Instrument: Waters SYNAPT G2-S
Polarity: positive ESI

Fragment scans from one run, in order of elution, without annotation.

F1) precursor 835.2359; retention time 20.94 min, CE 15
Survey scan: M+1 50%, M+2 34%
         #       Mass   Relative
--------------------------------
         1   355.0679        100
         2   357.0674         89
         3   281.0484         85
         4   356.0723         78
         5   283.0504         58
         6   221.0873         41
         7   221.0819         38
         8   147.0674         34
         9   358.0729         33
        10   282.0497         31
        11   358.0642         28
        12   222.0872         26
        13   343.0142         22
        14   431.0878         20
        15   222.0786         20
        16   268.9940         19
        17   557.4702         19
        18   223.0811         19

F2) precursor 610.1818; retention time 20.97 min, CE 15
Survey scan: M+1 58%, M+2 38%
         #       Mass   Relative
--------------------------------
         1   355.0702        100
         2   266.9983         67
         3   281.0521         49
         4   221.0843         47
         5   356.0700         41
         6   400.9842         40
         7   147.0674         20
         8   268.0015         14
         9   357.0695         14
        10   149.0461         11
        11   327.9696         10
        12   326.9648         10
        13   357.0602          9
        14   268.9969          8
        15   147.0630          8
        16   282.0513          7
        17   250.9679          7
        18   401.9846          6

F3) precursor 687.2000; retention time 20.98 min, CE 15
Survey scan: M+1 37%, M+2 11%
         #       Mass   Relative
--------------------------------
         1   431.0845        100
         2   343.0167         95
         3   341.0226         84
         4   207.0311         66
         5   429.0890         63
         6   221.0842         54
         7   147.0658         52
         8   341.0149         50
         9   190.9858         48
        10   283.0507         45
        11   222.0854         45
        12   344.0119         43
        13   342.0175         41
        14   357.0681         41
        15   149.0655         38
        16   281.0517         37
        17   344.0189         36
        18   210.0275         34

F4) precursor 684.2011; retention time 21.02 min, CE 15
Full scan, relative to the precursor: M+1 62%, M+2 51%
         #       Mass   Relative
--------------------------------
         1   341.0179        100
         2   429.0865         58
         3   221.0851         46
         4   355.0702         46
         5   281.0506         38
         6   207.0326         35
         7   147.0663         35
         8   266.9994         29
         9   430.0890         24
        10   342.0156         21
        11   431.0869         20
        12   343.0147         20
        13   342.0242         18
        14   324.9868         17
        15   400.9828         16
        16   684.2014         14
        17   222.0861         11
        18   149.0458          9

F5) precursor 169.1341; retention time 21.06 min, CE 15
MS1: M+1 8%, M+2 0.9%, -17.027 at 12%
         #       Mass   Relative
--------------------------------
         1   109.0764        100
         2   141.0571         47
         3   169.1344         44

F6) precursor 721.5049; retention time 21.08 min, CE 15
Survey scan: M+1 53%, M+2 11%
         #       Mass   Relative
--------------------------------
         1   112.8950        100
         2   721.4954         64
         3   217.1692         51
         4   262.7617         51
         5   437.1075         51
         6   594.6254         51
         7   218.9864         49
         8   644.3729         48
         9   274.9302         46
        10   441.8756         46
        11   663.4173         46
        12   341.0221         41
        13   612.1785         39
        14   173.0771         38
        15   184.0710         36
        16   438.7219         36
        17   448.1318         36
        18   528.7211         36

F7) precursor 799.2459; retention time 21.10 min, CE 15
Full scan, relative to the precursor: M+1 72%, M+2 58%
         #       Mass   Relative
--------------------------------
         1   719.5705        100
         2   356.1431         49
         3   624.9404         46
         4   746.4286         45
         5   709.9203         40
         6   709.1616         38
         7   586.6302         37
         8   562.8543         36
         9   369.9633         34
        10   540.5408         33
        11   583.9609         33
        12   772.6456         32
        13   215.1277         31
        14   647.7076         31
        15   400.7154         30
        16   444.0710         30
        17   629.4174         30
        18   652.0129         30

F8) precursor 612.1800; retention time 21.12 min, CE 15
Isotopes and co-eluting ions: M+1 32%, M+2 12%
         #       Mass   Relative
--------------------------------
         1   356.0689        100
         2   268.9963         71
         3   281.0529         60
         4   283.0486         54
         5   355.0663         48
         6   222.0852         43
         7   266.9961         43
         8   357.0681         41
         9   221.0868         37
        10   355.0768         32
        11   267.0045         31
        12   282.0530         28
        13   326.9676         28
        14   402.9779         24
        15   359.0676         24
        16   147.0659         24
        17   356.0811         23
        18   267.9961         22

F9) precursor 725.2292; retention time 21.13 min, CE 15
         #       Mass   Relative
--------------------------------
         1   357.0603        100
         2   282.0531         63
         3   685.4376         53
         4   112.8962         52
         5   617.0940         48
         6   326.2792         47
         7   266.9978         44
         8   597.6644         44
         9   425.1142         42
        10   234.1396         38
        11   622.4793         36
        12   221.0860         34
        13   135.0805         33
        14   183.1787         33
        15   605.0358         33
        16   506.4178         30
        17   523.4827         29
        18   644.3373         28

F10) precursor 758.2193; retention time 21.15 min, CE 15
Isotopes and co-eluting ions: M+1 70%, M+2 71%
         #       Mass   Relative
--------------------------------
         1   281.0511        100
         2   341.0177         51
         3   147.0658         30
         4   355.0713         26
         5   282.0518         25
         6   221.0834         24
         7   207.0321         21
         8   415.0360         20
         9   342.0165         17
        10   283.0494         17
        11   326.9656         12
        12   266.9989         10
        13   429.0902         10
        14   758.2253         10
        15   343.0138          8
        16   356.0704          8
        17   149.0452          8
        18   503.1024          8

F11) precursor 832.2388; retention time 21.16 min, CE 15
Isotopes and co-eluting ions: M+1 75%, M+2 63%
         #       Mass   Relative
--------------------------------
         1   355.0697        100
         2   281.0508         88
         3   221.0849         49
         4   356.0692         31
         5   207.0321         30
         6   266.9985         30
         7   341.0188         28
         8   282.0503         15
         9   326.9638         15
        10   400.9833         14
        11   357.0656         14
        12   147.0657         13
        13   832.2443         12
        14   356.0758         11
        15   415.0346         10
        16   222.0864         10
        17   429.0862          8
        18   268.0013          7

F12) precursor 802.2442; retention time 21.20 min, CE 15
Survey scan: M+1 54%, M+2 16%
         #       Mass   Relative
--------------------------------
         1   227.2024        100
         2   604.8489         94
         3   624.0139         87
         4   615.6050         75
         5   600.2004         73
         6   281.0475         71
         7   665.4155         69
         8   205.1079         67
         9   687.5013         67
        10   663.4323         65
        11   133.0872         62
        12   185.0842         62
        13   786.7824         62
        14   790.6157         56
        15   474.3731         50
        16   744.5716         50
        17   760.4835         50
        18   112.8980         48
